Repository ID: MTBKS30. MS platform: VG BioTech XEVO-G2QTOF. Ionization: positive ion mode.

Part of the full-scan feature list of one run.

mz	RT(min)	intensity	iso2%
110.020	4.84	3.1e2	-
112.018	4.84	2.0e2	-
837.305	4.84	1.8e2	-
664.241	4.84	1.8e2	-
210.158	4.86	2.7e2	-
484.203	4.86	2.7e2	-
186.957	4.86	1.7e2	-
678.242	4.86	1.6e2	-
207.067	4.88	4.6e2	-
483.205	4.88	4.4e2	-
581.215	4.88	2.0e2	-
233.152	4.88	1.3e2	-
359.279	4.93	6.0e2	-
1274.399	4.93	2.9e2	-
207.062	4.93	2.8e2	-
631.281	4.95	5.8e2	-
449.195	4.98	3.9e2	-
125.059	4.98	3.1e2	-
413.180	4.98	2.2e2	-
195.139	5.00	2.0e2	-
582.206	5.00	2.0e2	-
321.243	5.05	3.8e2	-
307.259	5.05	3.7e2	-
181.121	5.05	3.0e2	-
1053.370	5.05	2.6e2	-
355.106	5.05	2.5e2	-
339.256	5.05	2.2e2	-
249.146	5.08	4.9e2	-
618.275	5.08	4.6e2	-
674.234	5.08	2.6e2	-
1035.360	5.08	2.0e2	-
131.050	5.08	1.6e2	-
419.177	5.08	1.4e2	-
521.195	5.08	1.3e2	-
235.171	5.08	1.3e2	-
355.113	5.08	1.2e2	-
581.206	5.11	4.6e2	-
550.215	5.11	4.3e2	-
579.194	5.11	3.8e2	-
644.255	5.11	2.6e2	-
663.116	5.13	5.0e2	-
1089.395	5.13	2.5e2	-
509.110	5.13	1.7e2	-
543.200	5.13	1.4e2	-
167.068	5.13	1.2e2	-
525.180	5.18	5.8e2	-
537.215	5.18	5.2e2	-
551.223	5.18	2.8e2	-
566.194	5.18	1.9e2	-
706.247	5.20	3.1e2	-
1121.359	5.20	1.9e2	-
439.279	5.23	3.8e2	-
303.233	5.23	1.9e2	-
139.112	5.23	1.6e2	-
339.250	5.23	1.6e2	-
647.262	5.23	1.3e2	-
1140.372	5.25	6.0e2	-
494.176	5.25	5.8e2	-
1156.378	5.25	3.2e2	-
579.181	5.25	2.7e2	-
637.322	5.30	5.3e2	-
163.041	5.30	2.4e2	-
692.240	5.32	4.2e2	-
112.019	5.32	1.3e2	-
1136.364	5.34	4.2e2	-
483.239	5.34	2.7e2	-
648.285	5.34	2.2e2	-
449.237	5.34	2.1e2	-
311.237	5.34	1.6e2	-
647.280	5.34	1.5e2	-
169.087	5.37	4.0e2	-
1155.400	5.37	2.8e2	-
207.067	5.37	1.7e2	-
301.217	5.37	1.6e2	-
1134.347	5.42	5.6e2	-
704.238	5.42	5.3e2	-
1154.383	5.42	5.2e2	-
553.213	5.42	2.3e2	-
1292.345	5.42	1.9e2	-
137.059	5.42	1.7e2	-
127.038	5.42	1.6e2	-
195.137	5.42	1.4e2	-
1290.306	5.45	3.0e2	-
137.133	5.45	2.6e2	-
499.240	5.45	2.5e2	-
463.214	5.45	2.4e2	-
155.106	5.45	2.1e2	-
439.243	5.45	1.8e2	-
761.150	5.45	1.7e2	-
369.117	5.45	1.3e2	-
634.301	5.47	5.3e2	-
263.164	5.47	4.8e2	-
481.180	5.47	2.1e2	-
1267.310	5.47	2.1e2	-
634.324	5.47	1.9e2	-
493.189	5.50	5.1e2	-
765.131	5.50	2.1e2	-
467.233	5.55	2.3e2	-
482.221	5.57	4.9e2	-
763.127	5.57	4.8e2	-
